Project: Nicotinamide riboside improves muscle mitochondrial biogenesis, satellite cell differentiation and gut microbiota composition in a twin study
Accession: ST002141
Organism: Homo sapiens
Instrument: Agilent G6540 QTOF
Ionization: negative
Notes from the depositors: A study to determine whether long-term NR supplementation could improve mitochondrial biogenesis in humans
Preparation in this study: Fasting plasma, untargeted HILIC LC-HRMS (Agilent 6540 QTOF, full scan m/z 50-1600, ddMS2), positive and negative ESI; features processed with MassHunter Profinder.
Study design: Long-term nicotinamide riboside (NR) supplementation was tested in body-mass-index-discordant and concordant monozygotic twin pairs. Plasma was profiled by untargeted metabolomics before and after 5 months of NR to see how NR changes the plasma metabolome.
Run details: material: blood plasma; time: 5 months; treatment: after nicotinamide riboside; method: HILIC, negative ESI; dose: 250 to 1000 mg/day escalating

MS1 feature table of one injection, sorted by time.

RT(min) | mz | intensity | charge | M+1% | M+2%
4.08 | 639.006 | 8.4e2 | - | - | -
4.08 | 831.002 | 8.4e2 | - | - | -
4.09 | 514.998 | 1.1e3 | - | - | -
4.09 | 532.996 | 9.5e2 | - | - | -
4.09 | 478.992 | 8.9e2 | - | - | -
4.09 | 779.001 | 8.8e2 | - | - | -
4.09 | 659.006 | 8.7e2 | - | - | -
4.09 | 777.007 | 8.2e2 | - | - | -
4.10 | 579.000 | 1.1e3 | - | - | -
4.10 | 549.000 | 1.0e3 | - | - | -
4.10 | 562.998 | 9.4e2 | - | - | -
4.10 | 657.000 | 9.0e2 | - | - | -
4.10 | 597.000 | 9.0e2 | - | - | -
4.10 | 751.004 | 8.9e2 | - | - | -
4.10 | 705.005 | 8.1e2 | - | - | -
4.11 | 440.993 | 1.0e3 | - | - | -
4.11 | 837.001 | 8.2e2 | - | - | -
4.12 | 483.000 | 1.2e3 | - | - | -
4.12 | 314.989 | 1.1e3 | - | - | -
4.12 | 621.001 | 1.0e3 | - | - | -
4.12 | 306.997 | 9.9e2 | - | - | -
4.12 | 455.003 | 9.2e2 | - | - | -
4.12 | 280.988 | 9.2e2 | - | - | -
4.12 | 772.998 | 8.3e2 | - | - | -
4.13 | 580.997 | 1.1e3 | - | - | -
4.13 | 398.993 | 9.8e2 | - | - | -
4.13 | 429.002 | 9.7e2 | - | - | -
4.13 | 354.992 | 9.7e2 | - | - | -
4.13 | 446.997 | 9.1e2 | - | - | -
4.13 | 855.000 | 9.1e2 | - | - | -
4.13 | 510.999 | 9.1e2 | - | - | -
4.13 | 626.993 | 9.0e2 | - | - | -
4.13 | 701.001 | 8.3e2 | - | - | -
4.13 | 771.007 | 8.0e2 | - | - | -
4.13 | 813.002 | 7.9e2 | - | - | -
4.14 | 368.989 | 1.2e3 | - | - | -
4.14 | 346.996 | 1.1e3 | - | - | -
4.14 | 556.997 | 1.1e3 | - | - | -
4.14 | 715.000 | 1.1e3 | - | - | -
4.14 | 344.987 | 1.1e3 | - | - | -
4.14 | 546.996 | 1.0e3 | - | - | -
4.14 | 623.000 | 9.9e2 | - | - | -
4.14 | 479.001 | 9.9e2 | - | - | -
4.14 | 632.996 | 9.8e2 | - | - | -
4.14 | 735.004 | 9.8e2 | - | - | -
4.14 | 402.998 | 9.5e2 | - | - | -
4.14 | 686.995 | 9.4e2 | - | - | -
4.14 | 613.006 | 9.0e2 | - | - | -
4.14 | 781.005 | 8.7e2 | - | - | -
4.14 | 638.996 | 8.2e2 | - | - | -
4.14 | 668.996 | 8.0e2 | - | - | -
4.15 | 416.998 | 1.3e3 | - | - | -
4.15 | 418.997 | 1.2e3 | - | - | -
4.15 | 434.996 | 1.2e3 | - | - | -
4.15 | 502.996 | 1.1e3 | - | - | -
4.15 | 449.002 | 1.1e3 | - | - | -
4.15 | 679.004 | 1.0e3 | - | - | -
4.15 | 691.002 | 9.8e2 | - | - | -
4.15 | 742.999 | 9.6e2 | - | - | -
4.15 | 587.002 | 9.3e2 | - | - | -
4.15 | 665.006 | 9.2e2 | - | - | -
4.15 | 643.003 | 9.2e2 | - | - | -
4.15 | 343.001 | 8.6e2 | - | - | -
4.15 | 749.001 | 8.6e2 | - | - | -
4.15 | 721.002 | 8.3e2 | - | - | -
4.15 | 827.015 | 8.1e2 | - | - | -
4.15 | 819.006 | 8.0e2 | - | - | -
4.16 | 745.002 | 1.2e3 | - | - | -
4.16 | 500.992 | 1.1e3 | - | - | -
4.16 | 572.999 | 1.1e3 | - | - | -
4.16 | 601.000 | 1.1e3 | - | - | -
4.16 | 576.997 | 1.1e3 | - | - | -
4.16 | 614.999 | 1.1e3 | - | - | -
4.16 | 378.996 | 1.1e3 | - | - | -
4.16 | 566.999 | 1.0e3 | - | - | -
4.16 | 506.993 | 1.0e3 | - | - | -
4.16 | 340.996 | 9.9e2 | - | - | -
4.16 | 697.003 | 9.7e2 | - | - | -
4.16 | 727.004 | 9.6e2 | - | - | -
4.16 | 707.001 | 9.4e2 | - | - | -
4.16 | 791.006 | 9.1e2 | - | - | -
4.16 | 551.000 | 8.9e2 | - | - | -
4.16 | 330.984 | 8.9e2 | - | - | -
4.16 | 680.996 | 8.3e2 | - | - | -
4.16 | 252.992 | 8.3e2 | - | - | -
4.16 | 809.005 | 8.1e2 | - | - | -
4.16 | 661.006 | 8.0e2 | - | - | -
4.17 | 468.995 | 1.1e3 | - | - | -
4.17 | 463.001 | 9.5e2 | - | - | -
4.17 | 649.005 | 9.1e2 | - | - | -
4.17 | 731.007 | 8.9e2 | - | - | -
4.17 | 362.991 | 8.9e2 | - | - | -
4.17 | 474.995 | 8.8e2 | - | - | -
4.17 | 645.003 | 8.7e2 | - | - | -
4.17 | 839.011 | 8.6e2 | - | - | -
4.17 | 823.009 | 8.4e2 | - | - | -
4.17 | 609.003 | 8.3e2 | - | - | -
4.17 | 304.993 | 8.2e2 | - | - | -
4.17 | 292.987 | 8.1e2 | - | - | -
4.18 | 430.995 | 1.1e3 | - | - | -
4.18 | 605.000 | 1.1e3 | - | - | -
4.18 | 405.001 | 1.0e3 | - | - | -
4.18 | 488.996 | 1.0e3 | - | - | -
4.18 | 561.003 | 9.4e2 | - | - | -
4.18 | 881.004 | 9.2e2 | - | - | -
4.18 | 729.001 | 9.1e2 | - | - | -
4.18 | 228.991 | 8.6e2 | - | - | -
4.18 | 624.997 | 8.4e2 | - | - | -
4.18 | 259.000 | 8.2e2 | - | - | -
4.18 | 669.005 | 8.1e2 | - | - | -
4.18 | 664.999 | 8.0e2 | - | - | -
4.18 | 798.999 | 7.9e2 | - | - | -
4.19 | 384.995 | 1.1e3 | - | - | -
4.19 | 414.997 | 1.1e3 | - | - | -
4.19 | 518.995 | 1.0e3 | - | - | -
4.19 | 769.006 | 9.5e2 | - | - | -
4.19 | 286.994 | 9.0e2 | - | - | -
4.19 | 631.002 | 8.8e2 | - | - | -
4.19 | 534.995 | 8.5e2 | - | - | -
4.19 | 312.989 | 8.3e2 | - | - | -
4.19 | 118.993 | 8.0e2 | - | - | -
4.21 | 494.991 | 1.2e3 | - | - | -
4.21 | 334.997 | 1.0e3 | - | - | -
4.21 | 607.002 | 1.0e3 | - | - | -
4.21 | 705.000 | 9.6e2 | - | - | -
4.21 | 285.000 | 9.4e2 | - | - | -
4.21 | 653.002 | 8.7e2 | - | - | -
4.21 | 455.003 | 8.4e2 | - | - | -
4.21 | 709.004 | 8.3e2 | - | - | -
4.21 | 663.001 | 8.2e2 | - | - | -
4.22 | 420.997 | 1.2e3 | - | - | -
4.22 | 498.999 | 1.1e3 | - | - | -
4.22 | 637.000 | 1.0e3 | - | - | -
4.22 | 627.005 | 1.0e3 | - | - | -
4.22 | 667.007 | 8.9e2 | - | - | -
4.22 | 575.000 | 8.9e2 | - | - | -
4.22 | 853.012 | 8.4e2 | - | - | -
4.22 | 845.005 | 8.2e2 | - | - | -
4.23 | 302.991 | 1.1e3 | - | - | -
4.23 | 226.995 | 1.0e3 | - | - | -
4.23 | 648.999 | 9.9e2 | - | - | -
4.23 | 386.993 | 9.5e2 | - | - | -
4.23 | 539.000 | 9.3e2 | - | - | -
4.23 | 388.991 | 9.1e2 | - | - | -
4.23 | 677.003 | 9.0e2 | - | - | -
4.23 | 789.000 | 8.3e2 | - | - | -
4.23 | 396.997 | 8.1e2 | - | - | -
4.23 | 618.996 | 8.0e2 | - | - | -
4.24 | 370.995 | 1.0e3 | - | - | -
4.24 | 565.000 | 9.0e2 | - | - | -
4.24 | 646.996 | 8.9e2 | - | - | -
4.24 | 336.991 | 8.8e2 | - | - | -
4.24 | 1041.019 | 8.6e2 | - | - | -
4.24 | 256.985 | 8.4e2 | - | - | -
4.25 | 478.995 | 1.1e3 | - | - | -
4.25 | 424.994 | 8.3e2 | - | - | -
4.26 | 412.988 | 1.1e3 | - | - | -
4.26 | 406.996 | 1.1e3 | - | - | -
4.26 | 592.993 | 9.4e2 | - | - | -
4.26 | 670.999 | 9.1e2 | - | - | -
4.26 | 513.003 | 8.8e2 | - | - | -
4.26 | 320.993 | 8.2e2 | - | - | -
4.26 | 250.995 | 8.1e2 | - | - | -
4.27 | 694.997 | 1.0e3 | - | - | -
4.27 | 588.996 | 9.9e2 | - | - | -
4.27 | 761.003 | 9.7e2 | - | - | -
4.27 | 524.994 | 8.9e2 | - | - | -
4.28 | 544.994 | 1.0e3 | - | - | -
4.28 | 681.003 | 9.9e2 | - | - | -
4.28 | 546.996 | 9.3e2 | - | - | -
4.28 | 741.003 | 9.1e2 | - | - | -
4.28 | 594.991 | 9.0e2 | - | - | -
4.28 | 635.000 | 8.8e2 | - | - | -
4.28 | 322.994 | 8.3e2 | - | - | -
4.28 | 492.998 | 8.2e2 | - | - | -
4.28 | 650.998 | 7.9e2 | - | - | -
4.29 | 338.994 | 1.1e3 | - | - | -
4.29 | 414.989 | 1.0e3 | - | - | -
4.29 | 597.000 | 9.6e2 | - | - | -
4.29 | 410.990 | 9.4e2 | - | - | -
4.29 | 470.997 | 9.2e2 | - | - | -
4.29 | 656.993 | 8.8e2 | - | - | -
4.29 | 572.996 | 8.6e2 | - | - | -
4.29 | 692.997 | 8.5e2 | - | - | -
4.29 | 520.993 | 8.2e2 | - | - | -
4.30 | 384.993 | 1.1e3 | - | - | -
4.30 | 266.990 | 9.9e2 | - | - | -
4.30 | 715.001 | 8.6e2 | - | - | -
4.30 | 457.001 | 8.6e2 | - | - | -
4.31 | 449.004 | 1.2e3 | - | - | -
4.31 | 428.999 | 8.7e2 | - | - | -
4.31 | 739.002 | 8.6e2 | - | - | -
4.31 | 531.006 | 8.1e2 | - | - | -
4.32 | 480.996 | 1.0e3 | - | - | -
4.32 | 632.999 | 8.8e2 | - | - | -
4.33 | 438.991 | 9.0e2 | - | - | -
4.33 | 558.993 | 8.6e2 | - | - | -
4.33 | 496.997 | 8.3e2 | - | - | -
4.34 | 420.996 | 1.1e3 | - | - | -
4.34 | 412.996 | 9.2e2 | - | - | -
4.35 | 468.994 | 1.2e3 | - | - | -
4.35 | 230.989 | 1.1e3 | - | - | -
4.35 | 555.005 | 1.0e3 | - | - | -
4.35 | 694.990 | 9.6e2 | - | - | -
4.35 | 709.003 | 9.6e2 | - | - | -
4.35 | 560.995 | 9.5e2 | - | - | -
4.35 | 595.001 | 9.0e2 | - | - | -
4.35 | 689.002 | 8.8e2 | - | - | -
4.35 | 192.991 | 8.4e2 | - | - | -
4.35 | 402.993 | 8.3e2 | - | - | -
4.35 | 794.990 | 8.1e2 | - | - | -
4.36 | 528.998 | 1.0e3 | - | - | -
4.36 | 653.007 | 1.0e3 | - | - | -
4.36 | 396.991 | 9.4e2 | - | - | -
4.36 | 525.001 | 8.6e2 | - | - | -
4.36 | 698.998 | 8.4e2 | - | - | -
4.36 | 725.001 | 8.4e2 | - | - | -
4.37 | 455.000 | 1.1e3 | - | - | -
4.37 | 291.004 | 9.7e2 | - | - | -
4.37 | 620.996 | 9.4e2 | - | - | -
4.37 | 544.998 | 9.4e2 | - | - | -
4.37 | 729.010 | 8.8e2 | - | - | -
4.38 | 372.999 | 1.2e3 | - | - | -
4.38 | 423.000 | 9.8e2 | - | - | -
4.38 | 654.999 | 9.4e2 | - | - | -
4.38 | 342.989 | 9.0e2 | - | - | -
4.38 | 428.993 | 8.3e2 | - | - | -
4.39 | 456.994 | 9.9e2 | - | - | -
4.39 | 130.992 | 9.3e2 | - | - | -
4.39 | 352.991 | 8.6e2 | - | - | -
4.39 | 638.999 | 8.0e2 | - | - | -
4.40 | 396.995 | 1.2e3 | - | - | -
4.40 | 314.994 | 1.1e3 | - | - | -
4.40 | 500.989 | 9.3e2 | - | - | -
4.40 | 540.992 | 9.2e2 | - | - | -
4.40 | 399.000 | 9.1e2 | - | - | -
4.40 | 415.000 | 8.8e2 | - | - | -
4.40 | 400.992 | 8.7e2 | - | - | -
4.40 | 428.999 | 8.5e2 | - | - | -
4.40 | 658.997 | 8.4e2 | - | - | -
4.41 | 256.987 | 9.9e2 | - | - | -
4.41 | 611.000 | 9.8e2 | - | - | -
4.41 | 733.004 | 9.7e2 | - | - | -
4.41 | 332.997 | 9.7e2 | - | - | -
4.41 | 625.002 | 9.5e2 | - | - | -
4.41 | 452.999 | 9.4e2 | - | - | -
4.41 | 628.999 | 8.8e2 | - | - | -
4.41 | 879.005 | 8.1e2 | - | - | -
4.41 | 608.995 | 8.1e2 | - | - | -
4.42 | 394.988 | 1.2e3 | - | - | -
4.42 | 534.996 | 1.1e3 | - | - | -
4.42 | 507.001 | 9.7e2 | - | - | -
4.42 | 532.998 | 9.6e2 | - | - | -
4.42 | 701.009 | 9.5e2 | - | - | -
4.42 | 768.998 | 9.2e2 | - | - | -
4.42 | 465.003 | 9.1e2 | - | - | -
4.42 | 613.002 | 9.0e2 | - | - | -
4.42 | 647.002 | 8.0e2 | - | - | -
4.42 | 753.001 | 7.9e2 | - | - | -
4.43 | 484.993 | 1.2e3 | - | - | -
4.43 | 334.996 | 1.1e3 | - | - | -
4.43 | 478.989 | 1.0e3 | - | - | -
4.43 | 691.002 | 9.5e2 | - | - | -
4.43 | 404.999 | 9.2e2 | - | - | -
4.43 | 540.998 | 8.9e2 | - | - | -
4.43 | 494.985 | 8.9e2 | - | - | -
4.43 | 841.011 | 8.3e2 | - | - | -
4.43 | 330.990 | 8.0e2 | - | - | -
4.44 | 284.997 | 1.2e3 | - | - | -
4.44 | 590.995 | 1.1e3 | - | - | -
4.44 | 550.997 | 9.6e2 | - | - | -
4.44 | 292.990 | 9.5e2 | - | - | -
4.44 | 469.002 | 9.1e2 | - | - | -
4.44 | 447.002 | 9.1e2 | - | - | -
4.44 | 697.008 | 8.9e2 | - | - | -
4.44 | 851.005 | 8.9e2 | - | - | -
4.44 | 562.995 | 8.5e2 | - | - | -
4.45 | 500.996 | 9.2e2 | - | - | -
4.45 | 354.991 | 9.1e2 | - | - | -
4.45 | 508.993 | 8.7e2 | - | - | -
4.45 | 566.992 | 8.4e2 | - | - | -
4.45 | 503.003 | 8.3e2 | - | - | -
4.45 | 518.994 | 8.3e2 | - | - | -
4.45 | 444.998 | 8.2e2 | - | - | -
4.45 | 693.001 | 8.0e2 | - | - | -
4.46 | 366.996 | 1.1e3 | - | - | -
4.46 | 300.991 | 1.1e3 | - | - | -
4.46 | 524.994 | 9.4e2 | - | - | -
4.46 | 563.004 | 8.8e2 | - | - | -
4.46 | 775.006 | 8.6e2 | - | - | -
4.46 | 587.002 | 8.3e2 | - | - | -
4.46 | 704.997 | 8.1e2 | - | - | -
4.46 | 719.004 | 8.1e2 | - | - | -
4.46 | 805.004 | 8.0e2 | - | - | -
4.47 | 616.996 | 1.1e3 | - | - | -
4.47 | 262.993 | 1.0e3 | - | - | -
4.47 | 341.000 | 1.0e3 | - | - | -
4.47 | 600.997 | 1.0e3 | - | - | -
4.47 | 336.996 | 9.5e2 | - | - | -
4.47 | 444.989 | 9.3e2 | - | - | -
4.47 | 617.007 | 9.1e2 | - | - | -
4.47 | 392.997 | 9.1e2 | - | - | -
4.47 | 476.996 | 8.5e2 | - | - | -
4.47 | 362.988 | 8.2e2 | - | - | -
4.48 | 438.996 | 1.1e3 | - | - | -
4.48 | 640.998 | 9.1e2 | - | - | -
4.48 | 606.998 | 8.6e2 | - | - | -
4.48 | 466.990 | 8.2e2 | - | - | -
4.48 | 651.003 | 8.1e2 | - | - | -
4.49 | 458.993 | 1.2e3 | - | - | -
4.49 | 499.002 | 1.1e3 | - | - | -
4.49 | 583.000 | 9.9e2 | - | - | -
4.49 | 622.997 | 9.5e2 | - | - | -
4.49 | 414.995 | 9.4e2 | - | - | -
4.49 | 410.999 | 9.2e2 | - | - | -
4.49 | 723.005 | 8.4e2 | - | - | -
4.50 | 226.996 | 1.1e3 | - | - | -
4.50 | 842.998 | 1.0e3 | - | - | -
4.50 | 322.989 | 9.7e2 | - | - | -
4.50 | 410.991 | 9.0e2 | - | - | -
4.50 | 817.009 | 8.9e2 | - | - | -
4.50 | 280.988 | 8.6e2 | - | - | -
4.50 | 747.001 | 8.3e2 | - | - | -
4.50 | 342.988 | 8.2e2 | - | - | -
4.50 | 338.995 | 8.0e2 | - | - | -
4.51 | 492.997 | 1.0e3 | - | - | -
4.51 | 514.996 | 1.0e3 | - | - | -
4.51 | 845.024 | 8.0e2 | - | - | -
4.51 | 763.004 | 7.9e2 | - | - | -
4.52 | 356.994 | 1.2e3 | - | - | -
4.52 | 400.997 | 1.1e3 | - | - | -
4.52 | 344.985 | 1.0e3 | - | - | -
4.52 | 660.995 | 9.8e2 | - | - | -
4.52 | 406.991 | 9.4e2 | - | - | -
4.52 | 679.001 | 9.3e2 | - | - | -
4.52 | 448.995 | 9.1e2 | - | - | -
4.52 | 649.000 | 8.9e2 | - | - | -
4.52 | 588.994 | 8.2e2 | - | - | -
4.52 | 463.000 | 8.2e2 | - | - | -
4.52 | 252.990 | 8.0e2 | - | - | -
4.52 | 456.999 | 8.0e2 | - | - | -
4.53 | 374.989 | 1.2e3 | - | - | -
4.53 | 433.000 | 1.1e3 | - | - | -
4.53 | 540.990 | 1.0e3 | - | - | -
4.53 | 452.993 | 9.2e2 | - | - | -
4.53 | 402.995 | 8.5e2 | - | - | -
4.54 | 687.005 | 9.4e2 | - | - | -
4.54 | 446.991 | 8.5e2 | - | - | -
4.54 | 485.000 | 8.3e2 | - | - | -
4.54 | 652.996 | 8.0e2 | - | - | -
4.55 | 408.991 | 1.0e3 | - | - | -
4.55 | 490.991 | 8.1e2 | - | - | -
4.55 | 412.987 | 8.0e2 | - | - | -
4.55 | 304.995 | 7.9e2 | - | - | -
4.57 | 894.840 | 9.8e2 | - | - | -
4.63 | 113.989 | 1.2e3 | - | - | -
4.65 | 1404.743 | 1.2e3 | - | - | -
4.66 | 1268.770 | 1.1e3 | - | - | -
4.66 | 1336.758 | 9.9e2 | - | - | -
4.67 | 1166.791 | 1.0e3 | - | - | -
4.67 | 1234.778 | 1.0e3 | - | - | -
4.68 | 1472.733 | 9.5e2 | - | - | -
4.68 | 280.985 | 8.2e2 | - | - | -
4.69 | 1098.804 | 7.9e2 | 2 | 93 | -
4.70 | 962.830 | 1.0e3 | - | - | -
4.70 | 1030.816 | 9.2e2 | - | - | -
4.70 | 384.994 | 8.1e2 | - | - | -
4.71 | 326.991 | 8.8e2 | - | - | -
4.72 | 391.000 | 9.5e2 | - | - | -
4.72 | 374.994 | 8.6e2 | - | - | -
4.72 | 546.998 | 8.2e2 | - | - | -
4.73 | 758.867 | 9.4e2 | - | - | -
4.74 | 569.004 | 7.9e2 | - | - | -
4.76 | 186.104 | 1.1e3 | - | - | -
4.77 | 548.999 | 9.0e2 | - | - | -
4.77 | 379.002 | 8.4e2 | - | - | -
4.78 | 344.983 | 8.6e2 | - | - | -
4.78 | 388.995 | 8.3e2 | - | - | -
4.79 | 264.991 | 1.0e3 | - | - | -
4.79 | 575.000 | 1.0e3 | - | - | -
4.79 | 256.988 | 1.0e3 | - | - | -
4.79 | 517.006 | 9.5e2 | - | - | -
4.79 | 439.000 | 8.4e2 | - | - | -
4.80 | 318.989 | 9.2e2 | - | - | -
4.80 | 423.000 | 8.5e2 | - | - | -
4.80 | 372.992 | 8.3e2 | - | - | -
4.80 | 489.001 | 8.1e2 | - | - | -
4.81 | 592.998 | 1.1e3 | - | - | -
4.81 | 537.000 | 9.3e2 | - | - | -
4.81 | 316.988 | 8.8e2 | - | - | -
4.82 | 458.990 | 9.2e2 | - | - | -
4.82 | 330.986 | 9.2e2 | - | - | -
4.82 | 344.987 | 9.1e2 | - | - | -
4.82 | 510.881 | 9.1e2 | - | - | -
4.83 | 568.989 | 9.0e2 | - | - | -
4.83 | 512.996 | 8.3e2 | - | - | -
4.84 | 356.995 | 1.1e3 | - | - | -
4.84 | 701.004 | 8.0e2 | - | - | -
4.85 | 779.003 | 8.4e2 | - | - | -
4.85 | 590.991 | 8.4e2 | - | - | -
